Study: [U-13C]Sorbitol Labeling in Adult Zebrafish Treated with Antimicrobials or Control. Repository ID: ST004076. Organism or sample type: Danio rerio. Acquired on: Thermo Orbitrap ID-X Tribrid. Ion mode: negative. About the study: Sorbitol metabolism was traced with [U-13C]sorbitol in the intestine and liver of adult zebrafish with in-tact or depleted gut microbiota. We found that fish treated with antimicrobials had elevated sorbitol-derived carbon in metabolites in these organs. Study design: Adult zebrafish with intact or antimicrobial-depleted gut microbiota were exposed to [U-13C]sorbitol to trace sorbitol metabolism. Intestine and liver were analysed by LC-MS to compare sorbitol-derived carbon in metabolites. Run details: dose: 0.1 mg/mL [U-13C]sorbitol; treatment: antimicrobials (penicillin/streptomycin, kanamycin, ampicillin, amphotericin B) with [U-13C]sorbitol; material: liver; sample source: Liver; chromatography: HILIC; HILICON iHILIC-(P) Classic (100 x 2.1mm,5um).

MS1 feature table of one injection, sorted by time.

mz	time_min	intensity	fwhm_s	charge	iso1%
99.008	16.69	3.4e3	4	-	-
130.060	16.69	2.5e3	3	-	-
125.900	16.70	4.1e4	4	-	-
119.037	16.75	1.2e4	22	-	-
141.020	16.75	9.0e3	27	-	-
121.031	16.75	6.7e3	5	-	-
115.041	16.76	3.0e3	7	-	-
180.031	16.78	2.7e3	4	-	-
106.041	16.80	8.3e3	2	-	-
143.036	16.80	2.5e3	6	-	-
178.050	16.81	2.4e3	5	-	-
120.038	16.82	2.1e4	15	-	-
122.025	16.82	3.1e3	7	-	-
78.958	16.84	3.9e3	7	-	-
147.030	16.84	3.6e3	4	-	-
174.966	16.84	3.6e3	30	-	-
174.946	16.84	3.6e3	4	-	-
94.981	16.86	4.2e4	3	-	-
151.044	16.86	2.5e3	3	-	-
125.900	16.87	3.4e4	5	-	-
127.015	16.87	3.5e3	6	-	-
99.020	16.88	4.8e3	30	-	-
124.041	16.89	4.2e3	7	-	-
122.024	16.89	2.9e3	14	-	-
101.025	16.90	4.4e3	5	-	-
174.969	16.90	2.4e3	2	-	-
114.019	16.92	3.1e3	15	-	-
201.027	16.93	3.2e3	7	-	-
99.007	16.94	4.4e3	3	-	-
294.915	16.94	2.6e3	24	-	-
78.959	16.96	2.6e4	5	-	-
112.052	16.97	4.6e3	5	-	-
113.000	16.97	3.6e3	5	-	-
272.926	16.98	3.8e3	8	-	-
68.996	17.00	3.7e4	4	-	-
173.424	17.00	3.2e3	17	-	-
174.949	17.01	3.4e3	11	-	-
130.060	17.03	2.4e3	5	-	-
78.959	17.04	2.6e4	4	-	-
142.020	17.04	1.7e4	89	-	-
174.952	17.05	1.5e4	10	-	-
121.031	17.05	6.6e3	12	-	-
88.004	17.06	3.1e3	19	-	-
116.036	17.08	2.4e3	8	-	-
256.961	17.10	5.2e3	5	-	-
78.959	17.11	2.9e4	8	-	-
101.061	17.11	3.8e3	5	-	-
96.970	17.12	2.6e4	68	-	-
128.010	17.12	2.8e3	4	-	-
173.424	17.15	2.9e3	5	-	-
125.900	17.16	3.7e4	5	-	-
120.038	17.16	1.7e4	8	-	-
121.031	17.16	7.9e3	7	-	-
78.959	17.17	2.9e4	2	-	-
134.865	17.18	2.5e3	5	-	-
248.974	17.19	4.1e3	7	-	-
174.952	17.22	1.6e4	8	-	-
117.019	17.22	9.0e3	29	-	-
99.007	17.22	3.9e3	4	-	-
125.900	17.23	3.3e4	6	-	-
78.959	17.23	2.3e4	4	-	-
115.040	17.25	4.7e3	9	-	-
121.031	17.26	6.8e3	5	-	-
272.926	17.27	2.7e3	5	-	-
106.042	17.30	2.9e3	13	-	-
125.900	17.32	3.5e4	5	-	-
248.974	17.32	2.7e3	4	-	-
120.038	17.33	1.9e4	11	-	-
121.031	17.33	6.8e3	10	-	-
151.043	17.33	2.6e3	4	-	-
118.993	17.35	1.5e4	104	-	-
174.952	17.35	1.3e4	5	-	-
98.025	17.35	2.4e3	9	-	-
99.007	17.37	6.0e3	4	-	-
88.004	17.37	2.5e3	5	-	-
117.020	17.39	6.1e3	7	-	-
180.030	17.40	5.3e3	96	-	-
121.032	17.41	5.4e3	8	-	-
174.967	17.41	3.0e3	9	-	-
173.424	17.41	2.9e3	5	-	-
78.959	17.43	2.0e4	3	-	-
112.052	17.44	5.7e3	5	-	-
101.025	17.44	4.0e3	4	-	-
78.959	17.46	3.0e4	15	-	-
76.970	17.46	3.4e3	44	-	-
121.031	17.47	7.5e3	8	-	-
174.952	17.49	1.2e4	2	-	-
112.987	17.49	8.2e3	21	-	-
88.004	17.49	4.9e3	3	-	-
161.045	17.49	3.3e3	36	-	-
113.989	17.49	3.2e3	13	-	-
100.004	17.49	2.7e3	2	-	-
78.959	17.51	1.8e4	5	-	-
120.038	17.52	1.8e4	7	-	-
196.976	17.52	5.6e3	11	-	-
78.959	17.52	2.6e3	2	-	-
87.009	17.55	5.4e3	5	-	-
174.966	17.56	3.6e3	4	-	-
283.265	17.58	3.9e3	5	-	-
177.040	17.58	2.8e3	14	-	-
78.959	17.61	2.5e4	3	-	-
96.970	17.61	2.2e4	62	-	-
121.031	17.61	7.1e3	11	-	-
173.424	17.61	2.9e3	4	-	-
174.952	17.63	1.4e4	5	-	-
119.036	17.63	8.5e3	4	-	-
112.999	17.63	8.1e3	3	-	-
174.951	17.64	8.9e3	4	-	-
180.030	17.64	4.6e3	6	-	-
141.020	17.65	8.6e3	23	-	-
82.041	17.65	3.0e3	5	-	-
114.936	17.66	4.5e4	4	-	-
78.959	17.67	2.7e4	5	-	-
111.020	17.67	2.5e3	12	-	-
125.900	17.68	3.9e4	10	-	-
87.003	17.69	3.9e3	49	-	-
118.993	17.71	1.7e4	26	-	-
174.966	17.71	3.4e3	5	-	-
78.959	17.72	2.6e4	10	-	-
174.951	17.72	1.1e4	3	-	-
98.025	17.72	2.6e3	5	-	-
125.900	17.73	3.3e4	7	-	-
112.999	17.73	1.1e4	21	-	-
100.004	17.76	2.9e3	14	-	-
94.981	17.78	4.8e4	26	-	-
114.936	17.78	4.8e4	10	-	-
121.031	17.79	5.8e3	4	-	-
243.011	17.79	3.9e3	11	-	-
106.041	17.79	2.5e3	18	-	-
126.031	17.80	2.6e3	4	-	-
82.041	17.81	3.2e3	4	-	-
174.952	17.82	1.4e4	7	-	-
496.027	17.82	3.5e3	10	-	-
320.062	17.83	3.7e4	8	1	9
121.031	17.83	7.2e3	8	1	8
302.052	17.83	6.8e3	8	1	12
88.041	17.85	4.1e3	7	-	-
101.061	17.85	2.9e3	7	-	-
174.952	17.86	1.1e4	4	-	-
78.959	17.87	2.5e4	2	-	-
111.020	17.87	5.0e3	167	-	-
147.030	17.87	4.0e3	10	-	-
130.060	17.87	2.7e3	16	-	-
179.047	17.89	2.5e3	3	-	-
123.989	17.91	3.0e3	6	-	-
109.041	17.91	2.7e3	12	-	-
125.900	17.92	4.0e4	11	-	-
87.009	17.93	4.9e3	5	-	-
119.037	17.94	1.3e4	24	-	-
121.031	17.96	7.3e3	6	-	-
99.008	17.96	3.1e3	5	-	-
173.424	17.96	3.0e3	20	-	-
202.026	17.96	2.6e3	13	-	-
120.038	17.98	1.9e4	6	-	-
78.959	18.00	2.6e4	8	-	-
121.031	18.00	8.3e3	11	-	-
88.004	18.00	4.2e3	5	-	-
125.900	18.02	3.5e4	4	1	2
120.038	18.02	2.1e4	4	-	-
118.993	18.02	1.6e4	11	-	-
151.043	18.02	2.9e3	5	-	-
96.960	18.02	2.5e3	3	-	-
174.952	18.03	1.2e4	5	-	-
147.030	18.03	3.8e3	19	-	-
111.020	18.03	2.5e3	7	-	-
82.041	18.04	4.5e3	5	-	-
124.041	18.04	2.6e3	4	-	-
106.041	18.06	7.9e3	2	-	-
125.900	18.07	3.5e4	3	-	-
174.966	18.07	2.9e3	10	-	-
99.007	18.08	5.5e3	4	-	-
87.009	18.09	4.8e3	4	-	-
130.061	18.09	3.0e3	3	-	-
270.103	18.09	2.9e3	4	-	-
135.030	18.09	2.8e3	26	-	-
180.031	18.12	3.8e3	6	-	-
128.036	18.14	3.4e3	2	-	-
256.948	18.14	2.5e3	7	-	-
88.041	18.16	4.7e3	4	-	-
156.950	18.17	2.7e3	34	-	-
130.060	18.18	3.0e3	6	-	-
125.900	18.19	4.3e4	12	-	-
121.031	18.19	7.2e3	8	-	-
88.004	18.19	3.3e3	8	-	-
134.865	18.19	2.8e3	7	-	-
78.959	18.20	2.6e4	4	-	-
109.041	18.21	2.6e3	11	-	-
120.038	18.23	2.0e4	5	-	-
78.959	18.23	1.8e4	4	-	-
118.993	18.23	1.7e4	50	-	-
78.959	18.24	2.3e4	4	-	-
106.041	18.24	3.3e3	3	-	-
243.011	18.24	3.2e3	8	-	-
135.045	18.27	3.5e3	112	-	-
78.959	18.29	2.5e4	4	-	-
131.036	18.30	2.5e3	8	-	-
120.038	18.31	1.9e4	5	-	-
88.004	18.32	5.7e3	86	-	-
130.060	18.32	3.0e3	8	-	-
120.038	18.38	1.9e4	21	-	-
174.952	18.38	1.3e4	11	-	-
147.030	18.38	3.1e3	8	-	-
78.959	18.40	2.3e4	4	-	-
173.424	18.40	2.9e3	8	-	-
243.011	18.41	3.4e3	9	-	-
114.936	18.42	4.4e4	5	-	-
174.952	18.44	1.3e4	5	-	-
121.031	18.46	7.7e3	3	-	-
174.966	18.46	3.2e3	13	-	-
94.981	18.47	4.4e4	8	-	-
125.900	18.47	4.2e4	13	1	2
151.043	18.48	3.8e3	27	-	-
96.970	18.51	1.2e4	2	-	-
119.032	18.51	2.8e3	5	-	-
88.041	18.52	3.7e3	4	-	-
147.030	18.52	3.1e3	4	-	-
128.010	18.52	2.5e3	2	-	-
130.060	18.53	2.9e3	17	-	-
78.959	18.55	2.6e4	14	-	-
173.423	18.57	3.1e3	29	-	-
272.926	18.58	3.9e3	5	-	-
260.873	18.59	9.3e3	11	-	-
99.020	18.59	3.4e3	7	-	-
590.820	18.59	2.9e3	12	-	-
414.856	18.60	8.4e3	11	-	-
436.838	18.60	7.6e3	12	-	-
121.031	18.60	7.4e3	8	-	-
75.009	18.60	6.2e3	5	-	-
158.925	18.60	3.5e3	8	-	-
243.011	18.61	3.8e3	8	-	-
458.820	18.62	2.8e3	12	-	-
121.031	18.63	7.9e3	4	-	-
238.899	18.65	6.3e3	6	-	-
82.041	18.65	3.1e3	17	-	-
125.900	18.73	3.1e4	5	-	-
113.000	18.73	3.3e3	6	-	-
109.041	18.74	3.4e3	5	-	-
125.900	18.75	3.6e4	6	-	-
78.959	18.75	2.6e4	7	-	-
99.008	18.75	3.0e3	4	-	-
116.036	18.75	2.4e3	3	-	-
120.038	18.76	1.9e4	18	-	-
117.020	18.76	4.0e3	8	-	-
173.423	18.77	3.1e3	14	-	-
174.952	18.78	1.4e4	5	-	-
88.041	18.79	3.0e3	7	-	-
119.031	18.81	3.1e3	2	-	-
78.959	18.82	2.3e4	4	-	-
143.036	18.82	2.9e3	4	-	-
125.900	18.83	3.7e4	7	-	-
131.035	18.83	3.6e3	4	-	-
147.030	18.83	3.4e3	7	-	-
121.031	18.86	8.5e3	8	-	-
174.966	18.86	3.8e3	7	-	-
99.007	18.89	4.6e3	2	-	-
130.060	18.89	2.8e3	13	-	-
106.041	18.90	4.9e3	2	-	-
78.959	18.91	2.3e4	7	-	-
180.031	18.91	2.6e3	5	-	-
174.952	18.92	1.6e4	11	-	-
121.031	18.92	7.0e3	7	-	-
119.032	18.92	3.2e3	6	-	-
98.025	18.93	2.7e3	11	-	-
173.423	18.96	3.0e3	15	-	-
272.926	18.96	2.9e3	10	-	-
202.026	18.96	2.8e3	6	-	-
101.061	18.97	2.6e3	15	-	-
78.959	18.98	2.3e4	4	-	-
99.007	18.98	5.3e3	4	-	-
116.035	18.98	3.3e3	53	-	-
125.900	19.00	3.0e4	5	-	-
120.038	19.01	1.9e4	5	1	9
248.975	19.01	3.2e3	9	-	-
121.031	19.02	8.8e3	7	-	-
173.424	19.03	2.8e3	7	-	-
88.004	19.04	2.9e3	6	-	-
125.900	19.05	4.2e4	5	-	-
119.032	19.05	3.0e3	4	-	-
76.970	19.05	2.6e3	10	-	-
171.103	19.07	3.0e3	4	-	-
175.961	19.08	5.4e3	4	-	-
82.041	19.08	3.9e3	2	-	-
174.952	19.09	1.2e4	5	-	-
99.007	19.09	4.7e3	2	-	-
101.061	19.10	3.8e3	5	-	-
121.031	19.11	8.8e3	3	-	-
201.027	19.11	4.0e3	5	-	-
125.900	19.12	4.2e4	4	-	-
121.031	19.14	9.0e3	12	-	-
174.952	19.16	1.4e4	6	-	-
125.900	19.17	3.5e4	3	-	-
78.959	19.17	2.1e4	5	-	-
120.038	19.18	2.1e4	18	-	-
99.007	19.18	4.3e3	4	-	-
243.011	19.21	3.1e3	5	-	-
125.900	19.22	4.3e4	5	-	-
118.993	19.23	1.9e4	28	-	-
99.020	19.24	2.8e3	3	-	-
78.959	19.25	2.5e4	7	-	-
180.031	19.25	2.6e3	8	-	-
130.060	19.26	3.1e3	4	-	-
110.025	19.26	2.7e3	2	-	-
201.027	19.28	4.4e3	5	-	-
94.981	19.29	4.1e4	6	-	-
145.050	19.29	3.8e3	30	-	-
106.041	19.31	3.3e3	4	-	-
78.959	19.33	2.2e4	4	-	-
121.031	19.33	8.8e3	6	-	-
115.040	19.34	4.0e3	4	-	-
125.900	19.36	3.9e4	7	-	-
124.041	19.38	3.9e3	2	-	-
109.041	19.39	3.2e3	5	-	-
174.951	19.41	4.2e3	4	-	-
117.020	19.42	4.2e3	10	-	-
283.266	19.42	3.6e3	5	-	-
